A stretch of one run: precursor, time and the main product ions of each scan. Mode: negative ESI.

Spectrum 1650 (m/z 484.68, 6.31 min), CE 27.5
440.84:100 462.69:4 378.97:3 400.99:3 452.99:2

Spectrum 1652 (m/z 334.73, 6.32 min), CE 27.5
294.89:100 295.98:2

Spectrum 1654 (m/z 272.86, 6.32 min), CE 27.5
228.90:100

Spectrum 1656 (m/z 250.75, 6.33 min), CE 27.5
206.59:100 188.95:34 232.94:16 235.33:9 179.15:5 220.80:5 223.06:5 207.30:4 101.08:3 183.02:3 218.17:3 203.95:2

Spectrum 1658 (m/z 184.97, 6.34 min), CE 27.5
166.82:100 141.02:43 185.06:39 89.16:30 89.96:16 122.92:9 96.96:8 139.84:8 115.04:8 69.06:8 97.96:5 155.14:5 73.16:3 123.97:3 126.77:3 152.22:3 101.19:2 114.08:2

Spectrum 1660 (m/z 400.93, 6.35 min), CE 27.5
400.88:100 294.96:67 356.77:8 382.78:7 378.10:6 391.89:5 188.88:3 374.81:3 390.86:3 295.97:3 378.95:2 387.05:2 355.32:2

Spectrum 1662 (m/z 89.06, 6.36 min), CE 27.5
88.92:100

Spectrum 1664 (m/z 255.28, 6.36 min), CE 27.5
236.93:100 255.11:23 210.81:6 222.86:5 237.85:4 236.02:4 228.24:4 129.17:2

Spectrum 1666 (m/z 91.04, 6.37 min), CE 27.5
91.01:100 71.00:6 58.86:5 88.89:4

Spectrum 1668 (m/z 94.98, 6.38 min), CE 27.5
94.89:100 94.05:7

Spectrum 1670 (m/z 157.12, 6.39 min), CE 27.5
157.09:100 112.98:8 138.95:7 138.22:3 129.15:2 97.09:1 101.89:1 110.84:1 113.99:1 87.01:1 127.01:1 140.11:1

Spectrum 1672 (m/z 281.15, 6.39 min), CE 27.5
237.01:100 263.03:69 262.40:63 272.01:35 259.66:33 238.23:21 259.01:16 240.96:15 258.05:10 264.00:9 235.95:8 255.05:8 208.04:6 172.95:6 126.90:6 249.50:6 244.18:5 248.58:5 272.64:5 269.04:4 210.31:4 264.80:3 233.86:2

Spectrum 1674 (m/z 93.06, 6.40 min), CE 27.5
92.95:100 91.89:2

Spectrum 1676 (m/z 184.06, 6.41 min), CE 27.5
139.16:100 89.02:74 164.97:69 100.90:28 140.02:27 167.03:12 137.05:11 123.12:10 68.85:10 141.87:10 125.05:9 154.08:9 112.97:9 184.09:8 97.09:8 141.18:7 56.87:7 57.80:7 166.05:7 151.12:7 174.64:6 72.76:5 124.06:4 127.07:4 145.96:4 156.98:4 92.03:4 154.99:4

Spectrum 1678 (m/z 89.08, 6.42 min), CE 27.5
88.88:100 87.91:6

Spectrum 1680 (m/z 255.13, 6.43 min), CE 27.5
236.84:100 255.02:20 237.87:5 245.87:5

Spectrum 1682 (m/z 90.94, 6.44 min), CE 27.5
91.07:100 71.02:11 58.87:6 89.01:4

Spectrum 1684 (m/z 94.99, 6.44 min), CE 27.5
94.84:100 93.98:6

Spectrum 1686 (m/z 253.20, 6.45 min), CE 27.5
234.91:100 243.91:15 235.95:12 233.88:12 244.91:5 216.88:5 253.47:5 209.27:4 221.08:3 151.07:3 101.28:2 207.95:2

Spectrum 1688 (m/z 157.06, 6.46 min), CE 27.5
157.04:100 113.02:5 111.06:4 139.10:4 112.01:2 142.26:1 93.92:1 94.99:1 98.94:1 116.93:1

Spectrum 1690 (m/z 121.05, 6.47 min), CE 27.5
120.90:100 76.93:5 92.94:1

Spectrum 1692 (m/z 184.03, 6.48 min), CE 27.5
139.10:100 164.98:28 88.99:24 141.05:14 168.06:12 151.13:11 102.74:9 140.33:8 92.01:6 136.98:6 100.90:6 184.39:5 109.09:5 125.06:5 72.48:5 161.88:5 155.09:4 123.21:4 122.28:4 156.25:4 163.15:3 165.85:3 68.93:2 57.04:2 96.97:2 110.68:2

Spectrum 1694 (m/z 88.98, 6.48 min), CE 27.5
88.95:100 88.04:5

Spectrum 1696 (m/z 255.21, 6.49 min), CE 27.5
236.89:100 246.03:12 235.83:8 255.26:6 238.02:5 211.16:4 245.14:2

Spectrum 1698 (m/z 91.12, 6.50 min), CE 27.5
90.95:100 71.00:9 59.01:6 88.96:4

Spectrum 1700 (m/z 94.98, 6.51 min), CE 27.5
94.86:100

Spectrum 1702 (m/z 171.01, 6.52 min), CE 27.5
171.15:100 127.05:28 153.02:21 125.05:9 126.14:4 101.16:4 151.81:4 78.86:4 154.04:3 143.93:3 74.67:2 73.17:1 140.20:1 113.04:1 97.81:1 108.89:1 98.90:1 106.20:1 142.16:1 68.97:1

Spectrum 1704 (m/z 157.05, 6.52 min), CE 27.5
157.07:100 112.92:6 138.98:6 128.94:2 110.85:2 94.88:1 148.85:1 127.90:1 59.07:1 97.03:1 130.03:1

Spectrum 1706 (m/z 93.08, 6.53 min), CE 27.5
92.96:100

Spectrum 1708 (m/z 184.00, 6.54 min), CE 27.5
139.00:100 164.90:32 88.97:30 139.98:28 56.81:15 68.92:13 96.96:12 166.14:12 123.14:10 121.76:9 156.05:8 167.22:8 155.33:7 103.19:7 141.14:6 101.15:6 152.92:6 100.50:4 125.08:4 136.23:3 97.92:3 133.05:3 134.86:3 114.20:2

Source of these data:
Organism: Rattus norvegicus
Mass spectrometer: Thermo Q Exactive Orbitrap
Method: negative mode, reversed phase C18-PFP
Material: brain tissue
This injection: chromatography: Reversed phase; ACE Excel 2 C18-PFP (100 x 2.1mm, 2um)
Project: Cocaine administration and withdrawal
